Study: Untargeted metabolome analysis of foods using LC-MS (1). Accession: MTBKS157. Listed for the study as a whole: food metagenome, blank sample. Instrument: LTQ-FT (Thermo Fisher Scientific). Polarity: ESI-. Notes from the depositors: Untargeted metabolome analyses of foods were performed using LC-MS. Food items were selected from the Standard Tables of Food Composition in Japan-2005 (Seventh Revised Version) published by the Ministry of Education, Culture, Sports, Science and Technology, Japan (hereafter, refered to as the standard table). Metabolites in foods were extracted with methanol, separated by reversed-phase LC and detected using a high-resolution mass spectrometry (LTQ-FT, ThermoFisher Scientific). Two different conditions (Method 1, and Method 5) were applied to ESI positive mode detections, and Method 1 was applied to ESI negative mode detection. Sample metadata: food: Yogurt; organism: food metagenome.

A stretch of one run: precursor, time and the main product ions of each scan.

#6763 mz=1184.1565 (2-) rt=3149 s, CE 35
intense (above 50% of base peak): [1992.7250]

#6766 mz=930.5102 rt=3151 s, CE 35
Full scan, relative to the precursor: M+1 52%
intense (above 50% of base peak): [556.4509 589.4374 912.6840]
moderate (10-50%): [357.1775 461.3250 485.4931 538.3088 572.4547 702.6086 703.5963]

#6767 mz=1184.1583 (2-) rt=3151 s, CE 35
intense (above 50% of base peak): [1153.7874 1165.6193 1166.6738]
moderate (10-50%): [895.2827 1059.8733 1077.5049 1131.4523 1140.1879 1154.5396 1162.1650]

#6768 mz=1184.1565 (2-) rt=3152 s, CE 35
intense (above 50% of base peak): [1154.5825 1162.8596 1166.3391 1966.8749 1991.3231]
moderate (10-50%): [1048.8884 1052.4719 1078.7885 1079.5240 1979.1351]

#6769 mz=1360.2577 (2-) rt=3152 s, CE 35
intense (above 50% of base peak): [1339.0178]
moderate (10-50%): [1317.0771]

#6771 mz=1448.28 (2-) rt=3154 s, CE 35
intense (above 50% of base peak): [1425.6569]
moderate (10-50%): [1403.6494]

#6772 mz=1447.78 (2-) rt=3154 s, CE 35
intense (above 50% of base peak): [1425.1719]
moderate (10-50%): [1403.1904]

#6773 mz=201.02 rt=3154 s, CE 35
intense (above 50% of base peak): [120.9948]
moderate (10-50%): [80.9201 183.0001]
faint (below 10%): [139.1265 156.9835]

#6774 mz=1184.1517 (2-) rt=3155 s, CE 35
intense (above 50% of base peak): [1153.6273 1154.6479 1166.5996]
moderate (10-50%): [431.2761 661.4591 1048.3672 1069.8907 1165.5791 1524.8824]
faint (below 10%): [1060.4915]

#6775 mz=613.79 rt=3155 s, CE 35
intense (above 50% of base peak): [387.3749 480.3011 517.3275 533.0626 570.2733 570.8946 591.5397 595.2299 596.6003]
moderate (10-50%): [354.0491]

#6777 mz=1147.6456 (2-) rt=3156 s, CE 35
intense (above 50% of base peak): [1103.8508 1125.8102]

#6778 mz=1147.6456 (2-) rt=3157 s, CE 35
intense (above 50% of base peak): [1103.7275 1125.6533]
faint (below 10%): [1116.9006]

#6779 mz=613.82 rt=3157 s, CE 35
intense (above 50% of base peak): [566.8661 596.3159 596.9423]
moderate (10-50%): [344.0211 462.2863 499.3538 517.1103 568.0671 575.4500 577.7611]

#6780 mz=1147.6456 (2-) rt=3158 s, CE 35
intense (above 50% of base peak): [1125.9871]
moderate (10-50%): [1103.7318 1104.3518]

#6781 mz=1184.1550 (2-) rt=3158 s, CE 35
intense (above 50% of base peak): [1153.9321 1154.7985 1165.6580 1166.5630]
moderate (10-50%): [546.4273 727.9176 750.5582 1070.0262 1070.6896 1978.0789]

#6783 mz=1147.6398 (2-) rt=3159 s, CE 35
intense (above 50% of base peak): [1125.6804]
moderate (10-50%): [1103.6917]
faint (below 10%): [1104.3583]

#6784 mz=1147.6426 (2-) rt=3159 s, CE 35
intense (above 50% of base peak): [1125.5811]
moderate (10-50%): [1103.7599]

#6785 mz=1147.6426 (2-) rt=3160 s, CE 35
intense (above 50% of base peak): [1125.9536]
moderate (10-50%): [1103.9917]

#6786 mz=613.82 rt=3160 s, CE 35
intense (above 50% of base peak): [369.3525 447.4723 517.2858 570.3730 577.2681 591.5087]
moderate (10-50%): [288.3186 501.4553 555.1585 569.5003]

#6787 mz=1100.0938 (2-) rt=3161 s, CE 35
intense (above 50% of base peak): [1077.6003]
moderate (10-50%): [1055.6482]
faint (below 10%): [1990.6344]

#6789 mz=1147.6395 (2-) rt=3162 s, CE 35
intense (above 50% of base peak): [1125.5891]
moderate (10-50%): [1103.7451]

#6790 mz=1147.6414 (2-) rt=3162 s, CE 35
intense (above 50% of base peak): [1125.8734]
moderate (10-50%): [1103.9292]

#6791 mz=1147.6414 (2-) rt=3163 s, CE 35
intense (above 50% of base peak): [1103.5674 1125.6171]

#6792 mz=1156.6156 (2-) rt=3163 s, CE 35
intense (above 50% of base peak): [1134.7520]
moderate (10-50%): [1112.8635]

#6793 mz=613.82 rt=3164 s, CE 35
intense (above 50% of base peak): [292.9114 339.0734 595.2080]
moderate (10-50%): [395.9938 411.8995 477.2042 553.6420 564.8522 592.6308 596.1387]

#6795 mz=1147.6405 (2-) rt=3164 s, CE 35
intense (above 50% of base peak): [1126.2969]
moderate (10-50%): [1104.3887]

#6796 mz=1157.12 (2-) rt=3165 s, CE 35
intense (above 50% of base peak): [1134.8490]
moderate (10-50%): [1112.6393 1113.2498]

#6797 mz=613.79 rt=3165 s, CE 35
intense (above 50% of base peak): [517.4595 573.4845 577.4431]
moderate (10-50%): [329.2992 330.2420 372.0303 461.8272 484.1594 498.2176 529.8476]

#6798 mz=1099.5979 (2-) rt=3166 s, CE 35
intense (above 50% of base peak): [1077.5573]
moderate (10-50%): [1055.5735]
faint (below 10%): [1056.2261 1078.3252]

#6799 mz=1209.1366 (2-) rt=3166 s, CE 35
intense (above 50% of base peak): [1177.8679 1186.8020]
moderate (10-50%): [1155.8289 1164.8743]
faint (below 10%): [1171.8892 1184.6984 1190.8267]

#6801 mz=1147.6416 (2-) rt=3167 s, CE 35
intense (above 50% of base peak): [1126.3169]
moderate (10-50%): [1104.3933]

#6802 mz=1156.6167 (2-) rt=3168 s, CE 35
intense (above 50% of base peak): [1112.7920 1134.7712]

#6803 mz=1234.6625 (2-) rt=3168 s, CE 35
intense (above 50% of base peak): [1212.7917]
moderate (10-50%): [1190.8253]

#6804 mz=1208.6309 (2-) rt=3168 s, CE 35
intense (above 50% of base peak): [1186.8352]
moderate (10-50%): [1164.9156 1177.8889 1989.9539]
faint (below 10%): [933.5897 1155.7894 1163.0337 1171.6652 1191.2532 1193.9545]

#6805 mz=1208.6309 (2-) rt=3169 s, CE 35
intense (above 50% of base peak): [1177.6226 1186.6763]
moderate (10-50%): [1155.6990 1164.7158 1171.6660]
faint (below 10%): [933.5616 1125.1584 1178.2562 1184.6897 1193.7222]

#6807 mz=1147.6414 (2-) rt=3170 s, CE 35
intense (above 50% of base peak): [1126.2742]
moderate (10-50%): [1104.3992]

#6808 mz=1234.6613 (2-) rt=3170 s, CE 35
intense (above 50% of base peak): [1212.7512]
moderate (10-50%): [1190.8524]

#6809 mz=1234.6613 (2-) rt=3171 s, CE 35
intense (above 50% of base peak): [1212.5939]
moderate (10-50%): [1190.7070]

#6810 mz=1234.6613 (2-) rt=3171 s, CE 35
intense (above 50% of base peak): [1212.9229]
moderate (10-50%): [1190.9691]

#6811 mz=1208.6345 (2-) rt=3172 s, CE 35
intense (above 50% of base peak): [1177.8602 1186.9258]
moderate (10-50%): [1155.8636 1164.8456]
faint (below 10%): [933.7423 942.9106 1162.7212 1171.9542 1185.0344 1190.7939]

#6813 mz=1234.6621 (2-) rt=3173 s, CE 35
intense (above 50% of base peak): [1212.7046]
moderate (10-50%): [1190.8428]

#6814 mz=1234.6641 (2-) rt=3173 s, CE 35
intense (above 50% of base peak): [1190.9987 1212.9750]

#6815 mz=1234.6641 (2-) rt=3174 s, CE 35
intense (above 50% of base peak): [1190.6748 1212.5923]

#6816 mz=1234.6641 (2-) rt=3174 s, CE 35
intense (above 50% of base peak): [1213.3643]
moderate (10-50%): [1191.4689]

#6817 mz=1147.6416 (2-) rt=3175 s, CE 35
intense (above 50% of base peak): [1126.7905]
moderate (10-50%): [1104.6509 1105.3589]

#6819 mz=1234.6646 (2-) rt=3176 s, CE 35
intense (above 50% of base peak): [1191.0237 1212.5740 1213.2756]

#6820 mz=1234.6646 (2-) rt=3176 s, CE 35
intense (above 50% of base peak): [1190.7159 1212.5795]

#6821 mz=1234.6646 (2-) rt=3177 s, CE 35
intense (above 50% of base peak): [1191.3918 1213.1467 1213.7811]
moderate (10-50%): [1975.2994]

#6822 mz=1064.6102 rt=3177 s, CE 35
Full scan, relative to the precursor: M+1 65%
intense (above 50% of base peak): [1034.5990]
faint (below 10%): [662.5873 711.5151 741.3785 830.4724 1046.6855]

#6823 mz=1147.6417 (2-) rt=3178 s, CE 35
intense (above 50% of base peak): [1105.3394 1126.5294 1127.2042]
moderate (10-50%): [1104.5986]

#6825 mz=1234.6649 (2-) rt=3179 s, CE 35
intense (above 50% of base peak): [1213.3196]
moderate (10-50%): [1191.1888 1191.8650]

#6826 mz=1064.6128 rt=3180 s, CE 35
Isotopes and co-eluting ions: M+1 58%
intense (above 50% of base peak): [1034.6132]
moderate (10-50%): [741.5200 1046.6565]
faint (below 10%): [662.6167 711.4521 830.6075]

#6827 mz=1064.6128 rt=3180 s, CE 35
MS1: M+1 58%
intense (above 50% of base peak): [1034.6501 1035.7078]
moderate (10-50%): [711.4809 741.4972 1046.5645]
faint (below 10%): [662.6215 663.4995 742.3943 830.5487 1047.5157]

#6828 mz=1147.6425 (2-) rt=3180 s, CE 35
intense (above 50% of base peak): [1126.9321]
moderate (10-50%): [1104.8900]
faint (below 10%): [1105.8025 1126.0745]

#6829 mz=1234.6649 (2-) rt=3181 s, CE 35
intense (above 50% of base peak): [1213.8617]
moderate (10-50%): [1191.9136]

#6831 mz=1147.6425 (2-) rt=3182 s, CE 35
intense (above 50% of base peak): [1125.7720]
moderate (10-50%): [1103.8479]

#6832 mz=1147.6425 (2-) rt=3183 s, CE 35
intense (above 50% of base peak): [1103.6501 1125.5941]

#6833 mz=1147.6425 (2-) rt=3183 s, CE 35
intense (above 50% of base peak): [1125.9506]
moderate (10-50%): [1104.0176]

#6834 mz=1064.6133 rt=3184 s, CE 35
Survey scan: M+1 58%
intense (above 50% of base peak): [1034.6256]
moderate (10-50%): [741.5646 1046.5928]
faint (below 10%): [662.6211 711.5004 830.5389]

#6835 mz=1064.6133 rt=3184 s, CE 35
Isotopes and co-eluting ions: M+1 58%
intense (above 50% of base peak): [1034.5771 1035.6216]
moderate (10-50%): [662.4929 741.4787 831.5764]
faint (below 10%): [663.4272 711.4698 830.4901 1046.6069 1047.7372]

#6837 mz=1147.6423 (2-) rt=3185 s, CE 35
intense (above 50% of base peak): [1103.8748 1125.7717]

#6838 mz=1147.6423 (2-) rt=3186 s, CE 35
intense (above 50% of base peak): [1125.5750]
moderate (10-50%): [1103.7296]

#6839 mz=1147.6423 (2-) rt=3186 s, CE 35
intense (above 50% of base peak): [1125.9294]
moderate (10-50%): [1103.6090 1104.2803 1126.7734]

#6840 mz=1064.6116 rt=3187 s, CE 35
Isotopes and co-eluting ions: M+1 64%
intense (above 50% of base peak): [1034.6445 1035.6715]
moderate (10-50%): [741.5380 1046.5000 1047.6899]
faint (below 10%): [662.5751 711.5132 712.5995 831.6592 842.7725]

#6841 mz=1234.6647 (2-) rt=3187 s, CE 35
intense (above 50% of base peak): [1213.5574 1214.2092]
moderate (10-50%): [1191.6914 1192.3503]

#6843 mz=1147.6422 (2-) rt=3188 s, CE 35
intense (above 50% of base peak): [1125.7615]
moderate (10-50%): [1103.6232 1104.2732]

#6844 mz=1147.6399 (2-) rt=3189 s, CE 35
intense (above 50% of base peak): [1103.7258 1125.5808]

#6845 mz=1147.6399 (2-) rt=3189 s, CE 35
intense (above 50% of base peak): [1104.2471 1125.6998 1126.3195]
moderate (10-50%): [1103.5029 1952.3007]

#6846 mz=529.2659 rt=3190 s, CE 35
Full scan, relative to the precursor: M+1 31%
intense (above 50% of base peak): [358.3292]
moderate (10-50%): [195.1398 217.0971 261.2047 267.1418 314.3000 338.1920 381.2786 485.3557 511.1480]

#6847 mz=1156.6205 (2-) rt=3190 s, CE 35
intense (above 50% of base peak): [1134.8110]
moderate (10-50%): [1112.9324]
faint (below 10%): [1938.1224]

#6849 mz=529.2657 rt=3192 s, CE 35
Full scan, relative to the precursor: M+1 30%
intense (above 50% of base peak): [358.2853]
moderate (10-50%): [195.0795 217.1741 267.1874 314.2681 338.2725 485.3616 511.1118]
faint (below 10%): [193.0188 261.1805]

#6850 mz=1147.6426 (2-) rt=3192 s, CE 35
intense (above 50% of base peak): [1126.7393]
moderate (10-50%): [1104.4419 1126.0106]
faint (below 10%): [1105.2825]

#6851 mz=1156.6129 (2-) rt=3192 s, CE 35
intense (above 50% of base peak): [1134.7961]
moderate (10-50%): [1112.6583 1113.3059]

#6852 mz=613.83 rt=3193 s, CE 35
intense (above 50% of base peak): [258.0787 370.0587 425.2290 475.3308 500.1719 552.3105 567.9802 571.5319 595.2338 596.1695]

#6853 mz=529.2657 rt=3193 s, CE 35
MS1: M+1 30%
intense (above 50% of base peak): [195.0812 358.1938 359.2233]
moderate (10-50%): [196.2163 268.3098 363.2955 458.9138 485.3345 486.3738 494.2962]

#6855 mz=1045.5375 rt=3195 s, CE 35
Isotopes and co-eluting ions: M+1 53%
intense (above 50% of base peak): [1027.5187]
moderate (10-50%): [930.5326 1010.5105]
faint (below 10%): [799.5333 1028.4502]

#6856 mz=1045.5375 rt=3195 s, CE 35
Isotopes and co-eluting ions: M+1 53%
intense (above 50% of base peak): [1027.6252 1028.5802]
moderate (10-50%): [931.5795 1010.5129 1011.5204]
faint (below 10%): [800.5806 930.5908 1029.5923]

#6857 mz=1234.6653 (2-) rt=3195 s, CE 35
intense (above 50% of base peak): [1212.7900]
moderate (10-50%): [1190.9656]

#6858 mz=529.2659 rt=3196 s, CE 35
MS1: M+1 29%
intense (above 50% of base peak): [358.2774]
moderate (10-50%): [195.0847 217.1887 267.2170 314.2656 338.2702 485.2746 511.2115]
faint (below 10%): [261.1447 381.1407]

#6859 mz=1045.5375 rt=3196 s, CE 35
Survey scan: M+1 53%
intense (above 50% of base peak): [1028.5911 1029.5645]
moderate (10-50%): [931.6233 1011.5314 1012.5258]
faint (below 10%): [932.6331 1030.7056]

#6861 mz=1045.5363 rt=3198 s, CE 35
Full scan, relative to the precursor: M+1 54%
intense (above 50% of base peak): [1027.5272]
moderate (10-50%): [930.6635 1010.5522]
faint (below 10%): [799.6060 1028.5621]

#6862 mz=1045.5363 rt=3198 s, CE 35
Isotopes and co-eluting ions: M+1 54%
intense (above 50% of base peak): [1027.5691 1028.5432]
moderate (10-50%): [930.6472 931.6152 1010.6088 1011.5750]
faint (below 10%): [799.5812 1029.5989]

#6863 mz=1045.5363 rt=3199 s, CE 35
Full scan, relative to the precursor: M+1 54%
intense (above 50% of base peak): [1028.5431 1029.5723]
moderate (10-50%): [931.6389 1011.5405 1012.5691]
faint (below 10%): [800.6034 932.5581 1030.5592]

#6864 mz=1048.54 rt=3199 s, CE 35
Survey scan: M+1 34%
intense (above 50% of base peak): [1029.5911 1030.5453]
moderate (10-50%): [932.5571 1012.5968 1013.6096]
faint (below 10%): [933.7200]

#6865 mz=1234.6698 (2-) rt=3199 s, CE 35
intense (above 50% of base peak): [1190.9725 1212.8085]
faint (below 10%): [1213.5217]

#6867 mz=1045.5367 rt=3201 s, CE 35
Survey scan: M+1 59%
intense (above 50% of base peak): [1027.4985]
moderate (10-50%): [930.6628 1010.5692]
faint (below 10%): [799.5471 1028.5969]

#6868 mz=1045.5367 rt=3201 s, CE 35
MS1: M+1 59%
intense (above 50% of base peak): [1027.5823 1028.5441]
moderate (10-50%): [930.6024 1010.6337 1011.6783]
faint (below 10%): [799.5945 931.5796]

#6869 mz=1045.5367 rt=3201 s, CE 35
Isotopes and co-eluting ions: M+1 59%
intense (above 50% of base peak): [1028.5675 1029.6104]
moderate (10-50%): [931.6768 1011.5088 1012.5835]
faint (below 10%): [800.6193 932.7240 1030.5006]

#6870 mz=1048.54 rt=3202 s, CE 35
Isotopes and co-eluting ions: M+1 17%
intense (above 50% of base peak): [1029.5415 1030.5737]
moderate (10-50%): [932.5803 933.6864 1012.5188 1013.5641]
faint (below 10%): [801.5920 1031.5386]

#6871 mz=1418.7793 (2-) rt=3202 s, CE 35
intense (above 50% of base peak): [1970.2828]
moderate (10-50%): [1174.8947 1383.2672 1387.5474 1401.3175 1957.9144 1986.4967 1997.2878]
faint (below 10%): [1728.2075]

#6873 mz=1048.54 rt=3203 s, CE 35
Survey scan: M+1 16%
intense (above 50% of base peak): [1029.5900]
moderate (10-50%): [932.5117 1012.5541 1013.5991 1030.5601]
faint (below 10%): [933.5948]

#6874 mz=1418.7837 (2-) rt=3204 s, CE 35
intense (above 50% of base peak): [1002.4575 1305.5264 1374.5210 1959.5555 1967.8474 1970.5901 1978.2089]
moderate (10-50%): [1962.3083 1980.7543]

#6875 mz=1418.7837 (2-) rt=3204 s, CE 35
intense (above 50% of base peak): [1895.7429]

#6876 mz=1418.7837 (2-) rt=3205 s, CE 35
intense (above 50% of base peak): [1954.5890]
moderate (10-50%): [1614.4711 1900.6390 1920.4807]
faint (below 10%): [627.5242 1008.2484 1069.3907 1137.0811 1382.6018 1820.6818]

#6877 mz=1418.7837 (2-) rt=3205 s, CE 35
intense (above 50% of base peak): [1879.4567]
moderate (10-50%): [1067.3531 1394.3032 1401.6567 1817.4628 1851.2194 1915.4313 1934.8010 1954.8445 1977.3575]

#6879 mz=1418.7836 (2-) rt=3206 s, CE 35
intense (above 50% of base peak): [1957.8708]
moderate (10-50%): [1294.8984 1866.2078 1951.8390 1981.9611 1984.6643 1991.3132 1995.7640 1998.6654]
faint (below 10%): [767.7195]

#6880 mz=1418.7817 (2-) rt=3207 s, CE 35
intense (above 50% of base peak): [1296.3655 1405.0914 1926.3684 1978.7792 1985.1320 1993.6654]
moderate (10-50%): [1401.6716 1873.7120 1951.0797 1986.8182]

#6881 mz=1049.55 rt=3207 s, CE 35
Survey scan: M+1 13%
intense (above 50% of base peak): [1030.5038 1031.5936]
moderate (10-50%): [933.6014 1013.4957 1014.5225]
faint (below 10%): [934.6162]

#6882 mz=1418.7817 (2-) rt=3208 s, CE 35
intense (above 50% of base peak): [1093.9015 1954.8981]
moderate (10-50%): [849.6592 1293.1477 1388.8967 1402.2067 1956.7551 1995.7634]
faint (below 10%): [1964.5374 1982.2657]

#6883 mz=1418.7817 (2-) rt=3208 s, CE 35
intense (above 50% of base peak): [1306.3564]
moderate (10-50%): [722.5584 1839.1052 1844.6130 1924.4313 1984.5916 1999.7263]
